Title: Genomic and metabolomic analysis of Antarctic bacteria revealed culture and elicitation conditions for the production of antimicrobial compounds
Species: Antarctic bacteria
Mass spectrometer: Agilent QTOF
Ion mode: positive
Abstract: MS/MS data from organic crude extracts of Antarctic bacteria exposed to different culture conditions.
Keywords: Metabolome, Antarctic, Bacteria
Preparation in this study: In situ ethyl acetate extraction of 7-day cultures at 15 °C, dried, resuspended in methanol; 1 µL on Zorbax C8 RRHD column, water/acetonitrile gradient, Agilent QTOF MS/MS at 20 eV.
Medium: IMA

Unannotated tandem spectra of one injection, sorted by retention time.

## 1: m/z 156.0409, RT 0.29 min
51.020	999
55.936	425
55.954	254
56.965	64
60.984	507
65.035	183

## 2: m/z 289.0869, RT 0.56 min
55.926	299
56.932	431
56.956	505
81.948	999
92.964	748
98.924	56
109.952	97
128.874	233
158.063	250
195.827	242

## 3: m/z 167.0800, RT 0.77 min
51.023	194
53.038	278
54.033	656
57.986	390
58.994	420
68.048	136
70.993	999
84.004	116
85.008	212
97.008	216

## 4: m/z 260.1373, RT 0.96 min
65.026	741
77.024	958
91.036	668
92.029	724
103.035	999
104.030	586
115.019	665
117.031	533
183.041	574
196.046	611

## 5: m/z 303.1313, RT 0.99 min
115.037	999
140.029	262
141.031	91
155.046	82
167.039	212
168.036	96
169.053	100
193.048	143
195.059	165
205.042	260

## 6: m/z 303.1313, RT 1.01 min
68.981	96
77.038	259
115.053	999
140.049	259
167.060	282
168.068	144
169.073	212
182.081	97
195.088	168
205.073	143

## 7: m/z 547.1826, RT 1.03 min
68.036	376
70.019	295
83.034	336
96.043	578
127.019	268
138.034	397
139.066	999
140.065	314
196.067	841
267.102	472

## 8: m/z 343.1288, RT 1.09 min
58.075	322
64.013	564
65.048	999
66.044	447
77.058	446
81.083	521
109.070	234
121.050	526
169.102	357
218.120	567

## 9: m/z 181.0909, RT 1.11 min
50.024	298
51.032	666
68.061	300
70.077	680
74.028	318
75.035	706
76.040	293
77.052	999
89.056	338
126.066	446

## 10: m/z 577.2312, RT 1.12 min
68.039	103
96.043	578
122.043	316
139.067	999
140.073	190
196.068	141
197.072	94
267.092	76
319.072	75
447.119	87

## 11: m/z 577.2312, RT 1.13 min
68.039	94
96.044	539
139.065	999
140.069	116
141.064	95
196.067	245
203.000	114
221.096	105
267.095	101
288.036	110

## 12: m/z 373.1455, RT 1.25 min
68.001	339
69.035	354
103.041	546
109.019	400
130.045	841
131.053	245
157.051	646
159.067	302
171.053	999
172.068	349

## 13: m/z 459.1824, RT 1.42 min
70.029	604
108.999	584
129.035	999
133.050	321
162.053	543
173.018	626
178.015	374
233.073	342
249.083	854
286.055	328

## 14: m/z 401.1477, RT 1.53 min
54.035	450
132.056	508
169.072	999
173.105	635
183.086	439
201.140	437
209.023	718
223.085	549
223.938	547
377.387	474

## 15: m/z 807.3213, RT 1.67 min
195.042	999
213.048	223
273.063	844
274.064	152
281.070	709
282.071	161
299.078	178
359.088	705
367.095	202
445.115	426

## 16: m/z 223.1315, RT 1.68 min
51.016	639
52.021	202
56.042	685
65.029	628
66.033	204
77.029	647
79.047	439
84.070	313
91.044	999
127.035	208

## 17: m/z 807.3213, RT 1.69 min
123.001	169
141.010	191
194.983	999
212.987	386
272.983	966
280.986	523
298.988	346
358.984	542
359.990	413
366.985	197

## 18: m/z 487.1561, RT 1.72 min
56.940	999
69.039	412
78.955	599
80.965	49
98.933	347
124.938	907
147.017	396

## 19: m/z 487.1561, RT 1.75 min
56.962	809
59.048	999
69.032	723
81.000	792
107.038	575
128.045	715
142.999	579
202.140	741
244.987	580
310.141	525

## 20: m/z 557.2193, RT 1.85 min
57.027	426
69.023	999
79.043	567
95.042	510
98.966	498
109.014	587
158.046	539
167.051	388
175.061	786
258.077	354

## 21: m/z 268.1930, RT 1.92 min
65.012	219
77.006	427
80.016	382
91.016	271
107.017	186
117.009	217
118.015	519
128.008	186
167.004	999
168.011	490

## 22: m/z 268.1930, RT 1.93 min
66.038	165
77.031	356
80.040	257
91.044	424
107.048	178
117.046	267
118.053	470
166.048	168
167.055	999
168.063	572

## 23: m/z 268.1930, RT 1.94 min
51.016	317
65.030	458
66.039	765
77.030	999
80.038	297
91.043	921
118.052	465
128.046	395
167.055	977
168.059	801

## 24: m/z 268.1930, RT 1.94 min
65.030	310
77.030	463
80.040	320
91.043	613
106.051	223
118.053	999
141.050	253
166.045	331
167.053	881
168.059	860

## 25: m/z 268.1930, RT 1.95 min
66.040	587
77.030	726
80.040	488
91.043	954
107.048	435
117.044	426
118.052	696
140.037	348
167.054	999
168.059	645

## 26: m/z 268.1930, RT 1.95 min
65.031	257
66.038	330
77.030	497
91.043	351
117.045	199
118.051	496
128.048	261
167.054	999
168.060	348
169.071	230

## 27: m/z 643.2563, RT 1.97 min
59.041	844
73.020	362
97.016	247
195.040	999
213.050	638
244.053	98
255.036	121
286.104	105
295.013	129
398.113	151

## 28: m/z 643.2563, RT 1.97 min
59.042	652
69.026	296
107.069	472
109.012	337
173.071	314
195.036	999
196.044	437
281.065	576
282.057	221
367.104	315

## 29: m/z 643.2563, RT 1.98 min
59.046	329
69.024	219
84.074	57
127.020	51
167.062	121
195.035	999
213.050	466
281.063	554

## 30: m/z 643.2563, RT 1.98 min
57.029	32
116.934	78
127.019	197
167.017	78
195.039	999
205.078	57
213.058	182
214.048	185
281.063	179

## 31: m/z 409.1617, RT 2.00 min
56.013	117
96.925	262
107.049	531
167.040	999
194.061	144
221.075	166
254.092	83

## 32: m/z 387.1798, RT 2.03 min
53.033	33
77.030	436
79.046	393
80.048	39
91.043	88
103.042	124
105.058	999
106.059	106

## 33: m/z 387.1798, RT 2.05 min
51.017	80
77.030	514
79.046	355
80.049	31
88.011	55
91.044	99
103.042	235
105.059	999
106.062	60

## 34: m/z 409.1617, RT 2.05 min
57.027	586
79.045	242
91.042	563
115.043	177
143.037	236
146.001	326
161.986	999
163.118	176
204.044	155
250.867	116

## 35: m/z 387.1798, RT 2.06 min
51.017	31
65.029	40
77.030	406
79.045	468
103.042	171
105.058	999
106.060	90

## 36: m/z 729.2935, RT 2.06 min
109.012	154
195.040	999
196.044	73
213.051	138
214.052	111
281.067	633
282.068	413
299.074	120
367.102	82
385.102	129

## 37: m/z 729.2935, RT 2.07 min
69.024	96
195.038	777
196.048	185
213.051	257
281.063	999
282.065	129
282.088	95
299.069	117
367.092	190
385.092	127

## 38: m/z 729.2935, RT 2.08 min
162.068	130
184.055	155
195.040	999
213.048	282
281.066	906
282.069	534
367.089	389
368.102	157
385.097	120
386.120	116

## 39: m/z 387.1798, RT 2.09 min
77.030	404
79.045	348
80.048	35
88.012	34
91.043	62
103.042	203
105.058	999
106.061	38

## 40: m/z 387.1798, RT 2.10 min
51.017	34
77.030	494
78.033	43
79.045	436
80.049	36
91.043	81
103.043	168
105.058	999
106.060	48

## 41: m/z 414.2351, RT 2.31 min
57.035	138
77.037	188
79.053	94
91.052	554
94.072	53
103.053	166
104.060	176
117.070	64
119.084	999
130.063	89

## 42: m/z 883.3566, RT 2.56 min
195.096	554
196.096	58
281.150	999
282.155	186
367.202	370
368.209	98
453.253	163
454.250	52
539.300	101

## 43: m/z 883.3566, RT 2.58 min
195.097	505
281.148	999
282.151	127
367.200	425
368.202	120
453.251	162
454.247	66
455.246	49
626.348	55
711.390	48

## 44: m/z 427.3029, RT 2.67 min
71.047	255
73.067	146
81.067	161
86.094	999
144.088	337
166.975	263
167.069	227
197.081	381
205.069	153
221.069	199

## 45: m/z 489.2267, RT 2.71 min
77.031	104
79.046	102
91.045	86
103.043	83
105.060	999
106.061	76
119.036	33

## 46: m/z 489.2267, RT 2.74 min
51.022	53
77.038	97
79.053	137
91.053	149
103.053	84
105.070	999
106.072	110
119.051	42

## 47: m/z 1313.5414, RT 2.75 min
195.062	216
281.097	643
367.134	589
453.165	843
539.204	681
625.241	415
711.276	308
797.311	286
883.342	321
1313.525	999

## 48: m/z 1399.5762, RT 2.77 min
195.058	205
281.096	306
367.133	346
453.169	349
539.205	261
625.242	255
711.280	276
797.303	259
883.348	139
1399.576	999

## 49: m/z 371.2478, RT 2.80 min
157.089	153
158.096	52
182.096	63
184.111	171
325.168	72
339.185	999
340.188	275
341.189	46

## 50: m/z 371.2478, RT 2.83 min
157.084	196
158.097	49
182.095	95
184.110	158
311.141	45
324.151	50
325.167	109
339.185	999
340.186	367
341.191	64

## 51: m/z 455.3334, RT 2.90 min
57.031	474
57.068	999
69.070	471
72.086	486
132.075	336
145.096	658
146.058	766
231.987	607
397.160	433
427.211	482

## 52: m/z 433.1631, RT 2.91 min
92.049	999
93.052	439
117.056	498
118.064	837
167.073	663
168.079	390
169.087	750
182.094	493
183.093	580
224.038	825

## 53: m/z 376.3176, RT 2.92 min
65.035	999
66.043	404
70.060	530
77.040	341
117.055	708
149.014	597
167.070	768
183.081	321
196.111	481
198.125	435

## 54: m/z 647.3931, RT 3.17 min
57.069	999
71.081	193
94.072	191
95.048	179
119.043	175
119.081	236
147.115	403
159.019	179
162.135	180
235.045	614

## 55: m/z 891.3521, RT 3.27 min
55.017	200
83.048	999
88.020	235
162.989	126
168.994	167
415.131	197
485.182	123
499.184	132
544.166	145
891.344	213

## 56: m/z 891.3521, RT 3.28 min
57.068	999
187.150	529
235.104	462
283.263	514
295.128	411
337.164	286
415.153	346
499.197	564
499.483	343
891.362	584
